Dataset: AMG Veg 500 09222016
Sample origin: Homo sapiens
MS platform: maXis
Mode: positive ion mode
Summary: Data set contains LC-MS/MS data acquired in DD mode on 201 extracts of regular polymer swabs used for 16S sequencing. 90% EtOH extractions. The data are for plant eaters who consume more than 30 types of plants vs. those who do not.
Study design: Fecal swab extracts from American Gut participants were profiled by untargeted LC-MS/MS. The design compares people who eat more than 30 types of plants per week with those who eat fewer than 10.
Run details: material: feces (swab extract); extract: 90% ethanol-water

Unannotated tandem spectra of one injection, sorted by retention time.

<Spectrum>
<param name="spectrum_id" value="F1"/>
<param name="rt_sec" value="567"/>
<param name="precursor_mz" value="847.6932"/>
<mass_to_charge>283.264 284.267 311.295 255.232</mass_to_charge>
<intensity>100 20 10 9</intensity>
</Spectrum>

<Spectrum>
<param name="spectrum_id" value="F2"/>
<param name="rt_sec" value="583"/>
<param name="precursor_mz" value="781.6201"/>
<mass_to_charge>781.619 283.263 284.266 526.373 525.355 779.616 777.649</mass_to_charge>
<intensity>100 4 1 1 1 1 1</intensity>
</Spectrum>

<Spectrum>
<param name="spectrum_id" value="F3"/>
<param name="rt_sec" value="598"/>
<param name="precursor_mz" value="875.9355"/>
<mass_to_charge>311.372 283.334 312.375 284.336</mass_to_charge>
<intensity>100 97 23 20</intensity>
</Spectrum>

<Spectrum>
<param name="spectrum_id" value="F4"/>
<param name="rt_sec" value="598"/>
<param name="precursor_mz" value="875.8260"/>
<mass_to_charge>283.298 311.333 284.301 312.336</mass_to_charge>
<intensity>100 98 19 19</intensity>
</Spectrum>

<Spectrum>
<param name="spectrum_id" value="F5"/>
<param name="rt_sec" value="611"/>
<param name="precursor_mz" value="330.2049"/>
<mass_to_charge>124.088 207.119 165.110 166.099 250.908 219.901 244.902 293.814 228.112 249.871 303.884 135.005 216.089 230.138</mass_to_charge>
<intensity>100 68 30 28 19 17 15 15 13 13 13 12 12 12</intensity>
</Spectrum>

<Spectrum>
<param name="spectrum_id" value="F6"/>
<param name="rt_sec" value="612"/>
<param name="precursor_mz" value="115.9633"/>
<mass_to_charge>115.963 74.936 92.946 110.958 77.942 104.953 103.953 95.948</mass_to_charge>
<intensity>100 60 29 26 7 7 6 3</intensity>
</Spectrum>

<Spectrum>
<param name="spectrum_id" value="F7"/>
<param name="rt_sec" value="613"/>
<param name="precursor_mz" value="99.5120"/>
<mass_to_charge>97.010 98.007 88.005 96.009 92.950 87.007 74.938</mass_to_charge>
<intensity>100 55 27 17 13 12 7</intensity>
</Spectrum>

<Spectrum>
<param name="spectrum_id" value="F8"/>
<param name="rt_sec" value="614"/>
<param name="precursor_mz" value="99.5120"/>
<mass_to_charge>97.009 87.002 88.004 98.007 96.011 77.998 74.937</mass_to_charge>
<intensity>100 43 39 28 20 9 5</intensity>
</Spectrum>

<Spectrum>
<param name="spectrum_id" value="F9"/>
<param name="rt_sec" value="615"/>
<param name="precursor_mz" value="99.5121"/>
<mass_to_charge>97.009 87.004 88.004 96.008 98.009 78.998 92.948 74.937 84.942 89.003</mass_to_charge>
<intensity>100 21 21 17 12 10 9 7 6 5</intensity>
</Spectrum>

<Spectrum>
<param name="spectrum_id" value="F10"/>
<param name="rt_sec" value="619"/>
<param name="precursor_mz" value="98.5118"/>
<mass_to_charge>96.008 87.005 97.009 76.999 82.010</mass_to_charge>
<intensity>100 61 59 12 12</intensity>
</Spectrum>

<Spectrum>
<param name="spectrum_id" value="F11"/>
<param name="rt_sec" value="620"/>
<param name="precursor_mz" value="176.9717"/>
<mass_to_charge>114.970 176.969 153.956 146.961 128.947 84.962 148.095 166.982 116.993 171.967 122.021 164.964 135.928 136.951</mass_to_charge>
<intensity>100 55 53 34 29 25 22 21 19 19 18 16 15 12</intensity>
</Spectrum>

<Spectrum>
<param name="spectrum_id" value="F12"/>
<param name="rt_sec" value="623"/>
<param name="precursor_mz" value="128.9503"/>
<mass_to_charge>114.970 128.952 91.022 106.960 118.967 119.939 115.010</mass_to_charge>
<intensity>100 67 13 11 11 7 6</intensity>
</Spectrum>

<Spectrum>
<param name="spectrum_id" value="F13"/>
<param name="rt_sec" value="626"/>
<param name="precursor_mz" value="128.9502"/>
<mass_to_charge>114.971 128.949 122.966 125.004 124.968 126.042</mass_to_charge>
<intensity>100 95 12 11 10 8</intensity>
</Spectrum>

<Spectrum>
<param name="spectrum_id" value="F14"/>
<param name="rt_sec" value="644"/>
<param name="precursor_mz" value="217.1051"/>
<mass_to_charge>217.106 133.926 192.927 150.991 151.024 133.000 193.986 205.937 207.909 153.956 187.921 192.997</mass_to_charge>
<intensity>100 18 17 16 15 15 14 12 10 10 5 5</intensity>
</Spectrum>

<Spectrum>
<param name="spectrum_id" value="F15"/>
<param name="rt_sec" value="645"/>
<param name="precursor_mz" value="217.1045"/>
<mass_to_charge>217.104 131.976 176.986 174.959 174.019 187.937 129.979 206.928 149.961</mass_to_charge>
<intensity>100 20 15 13 12 11 10 10 10</intensity>
</Spectrum>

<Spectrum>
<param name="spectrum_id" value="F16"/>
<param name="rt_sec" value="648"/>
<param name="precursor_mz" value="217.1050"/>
<mass_to_charge>217.103 147.983 128.951 154.992 132.990 146.971 174.183 155.974 176.984 118.922 131.956 213.888 131.973 173.875</mass_to_charge>
<intensity>100 14 14 14 13 13 12 11 11 11 10 9 8 7</intensity>
</Spectrum>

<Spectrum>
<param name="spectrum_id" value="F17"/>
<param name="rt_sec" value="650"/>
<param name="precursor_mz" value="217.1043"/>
<mass_to_charge>217.104 165.980 117.937 194.995 128.952 150.967 131.973 151.947 151.900 160.978 164.891 149.943 177.924 205.942</mass_to_charge>
<intensity>100 13 11 10 9 9 8 8 8 7 7 6 6 6</intensity>
</Spectrum>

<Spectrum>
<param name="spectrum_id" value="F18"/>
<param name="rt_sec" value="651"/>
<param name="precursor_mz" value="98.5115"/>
<mass_to_charge>96.009 87.004 90.949 85.991 88.004 89.938</mass_to_charge>
<intensity>100 45 22 12 8 7</intensity>
</Spectrum>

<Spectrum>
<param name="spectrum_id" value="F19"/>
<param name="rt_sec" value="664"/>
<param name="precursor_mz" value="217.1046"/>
<mass_to_charge>217.104 179.051 113.962 143.943 126.970 128.950 157.949 187.935 147.994 133.925 135.119 135.975 94.969 188.948</mass_to_charge>
<intensity>100 16 15 13 13 12 11 11 10 10 10 8 7 6</intensity>
</Spectrum>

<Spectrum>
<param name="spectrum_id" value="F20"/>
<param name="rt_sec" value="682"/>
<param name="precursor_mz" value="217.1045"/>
<mass_to_charge>217.104 153.129 169.952 133.928 149.985 194.983 174.952 107.057 148.086 165.010 155.032 154.992</mass_to_charge>
<intensity>100 15 13 11 11 10 9 8 8 8 5 4</intensity>
</Spectrum>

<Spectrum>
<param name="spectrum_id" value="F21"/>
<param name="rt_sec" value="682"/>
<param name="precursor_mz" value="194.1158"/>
<mass_to_charge>194.116 135.044 141.993 170.979 168.936 186.932 158.112</mass_to_charge>
<intensity>100 59 18 17 16 14 5</intensity>
</Spectrum>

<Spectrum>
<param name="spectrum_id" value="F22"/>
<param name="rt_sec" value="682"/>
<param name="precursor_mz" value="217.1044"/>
<mass_to_charge>217.101 151.936 175.976 212.955 194.938 87.041 133.925</mass_to_charge>
<intensity>100 16 10 9 8 8 7</intensity>
</Spectrum>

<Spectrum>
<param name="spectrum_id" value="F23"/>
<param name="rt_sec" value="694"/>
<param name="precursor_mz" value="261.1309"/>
<mass_to_charge>261.130 258.246 259.168 201.854</mass_to_charge>
<intensity>100 7 6 5</intensity>
</Spectrum>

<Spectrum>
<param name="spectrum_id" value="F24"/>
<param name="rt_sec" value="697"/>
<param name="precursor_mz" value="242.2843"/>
<mass_to_charge>242.282 85.102</mass_to_charge>
<intensity>100 10</intensity>
</Spectrum>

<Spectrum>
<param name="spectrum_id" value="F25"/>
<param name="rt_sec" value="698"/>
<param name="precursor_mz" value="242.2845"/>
<mass_to_charge>242.286 85.099 97.095 111.115</mass_to_charge>
<intensity>100 12 8 6</intensity>
</Spectrum>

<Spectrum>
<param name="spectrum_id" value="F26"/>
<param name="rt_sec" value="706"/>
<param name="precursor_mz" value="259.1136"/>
<mass_to_charge>259.116 129.054 240.244 115.057 179.102 123.113 240.268 229.139</mass_to_charge>
<intensity>100 10 10 9 9 9 5 5</intensity>
</Spectrum>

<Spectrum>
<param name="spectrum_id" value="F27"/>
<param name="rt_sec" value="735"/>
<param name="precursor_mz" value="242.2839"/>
<mass_to_charge>242.286 85.099 147.905 86.927 113.132 200.970 195.104</mass_to_charge>
<intensity>100 12 6 6 5 5 4</intensity>
</Spectrum>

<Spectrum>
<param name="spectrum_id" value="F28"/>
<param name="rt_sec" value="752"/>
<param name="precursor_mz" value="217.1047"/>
<mass_to_charge>217.104 151.939 156.177 133.075</mass_to_charge>
<intensity>100 15 9 7</intensity>
</Spectrum>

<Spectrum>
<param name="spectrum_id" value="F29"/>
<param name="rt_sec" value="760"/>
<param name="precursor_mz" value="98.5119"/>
<mass_to_charge>96.008 87.004 90.948 95.011 97.011 93.096 93.011</mass_to_charge>
<intensity>100 97 33 32 25 21 16</intensity>
</Spectrum>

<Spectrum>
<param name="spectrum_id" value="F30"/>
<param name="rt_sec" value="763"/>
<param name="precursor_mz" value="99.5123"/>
<mass_to_charge>96.009 97.009 87.004 90.946 78.997 87.103 87.031 88.005 87.955</mass_to_charge>
<intensity>100 90 74 12 8 7 7 7 5</intensity>
</Spectrum>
